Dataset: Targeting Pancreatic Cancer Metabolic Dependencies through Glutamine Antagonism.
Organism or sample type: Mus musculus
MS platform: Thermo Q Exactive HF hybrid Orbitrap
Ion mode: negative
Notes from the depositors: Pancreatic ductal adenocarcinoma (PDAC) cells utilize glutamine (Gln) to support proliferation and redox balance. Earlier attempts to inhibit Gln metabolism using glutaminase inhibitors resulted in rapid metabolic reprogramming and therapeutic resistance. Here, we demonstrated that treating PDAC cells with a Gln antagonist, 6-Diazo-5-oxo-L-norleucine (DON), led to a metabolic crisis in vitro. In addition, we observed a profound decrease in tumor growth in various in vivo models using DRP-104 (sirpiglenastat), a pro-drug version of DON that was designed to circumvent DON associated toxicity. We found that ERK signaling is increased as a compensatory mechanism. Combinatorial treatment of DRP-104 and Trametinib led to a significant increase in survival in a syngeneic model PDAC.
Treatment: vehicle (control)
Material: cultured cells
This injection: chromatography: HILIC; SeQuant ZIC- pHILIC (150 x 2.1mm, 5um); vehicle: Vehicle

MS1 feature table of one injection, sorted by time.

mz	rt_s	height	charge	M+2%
93.0176	1151	3.6e4	-	-
121.9853	1151	3.2e4	-	-
76.9568	1151	2.9e4	-	-
94.9627	1152	1.1e5	-	-
170.0200	1153	4.7e4	-	-
319.0624	1156	5.1e4	-	-
121.9818	1156	3.5e4	-	-
196.9751	1156	2.9e4	-	-
172.9151	1157	5.4e4	-	-
76.9809	1157	2.8e4	-	-
94.9959	1159	1.0e5	-	-
94.9623	1159	7.6e4	-	-
321.1990	1159	3.5e4	-	-
193.1039	1160	3.1e4	-	-
156.9435	1160	2.8e4	-	-
135.0285	1160	2.6e4	-	-
121.9597	1160	2.5e4	-	-
94.9629	1161	1.1e5	-	-
327.0766	1161	4.6e4	-	-
93.0176	1161	3.2e4	-	-
185.0898	1161	2.9e4	-	-
121.9779	1163	3.1e4	-	-
94.9914	1167	7.7e4	-	-
172.9148	1171	4.1e4	-	-
127.9821	1171	3.4e4	-	-
91.0048	1171	3.3e4	-	-
121.9792	1171	3.1e4	-	-
76.9808	1171	2.5e4	-	-
94.9962	1172	1.1e5	-	-
91.0364	1172	4.2e4	-	-
166.0916	1172	2.6e4	-	-
94.9625	1175	1.1e5	-	-
156.9429	1175	3.4e4	-	-
93.0176	1175	3.2e4	-	-
172.9164	1176	5.5e4	-	-
91.0368	1183	4.3e4	-	-
166.0924	1183	2.7e4	-	-
94.9630	1185	1.1e5	-	-
121.9799	1185	3.0e4	-	-
154.9121	1185	2.5e4	-	-
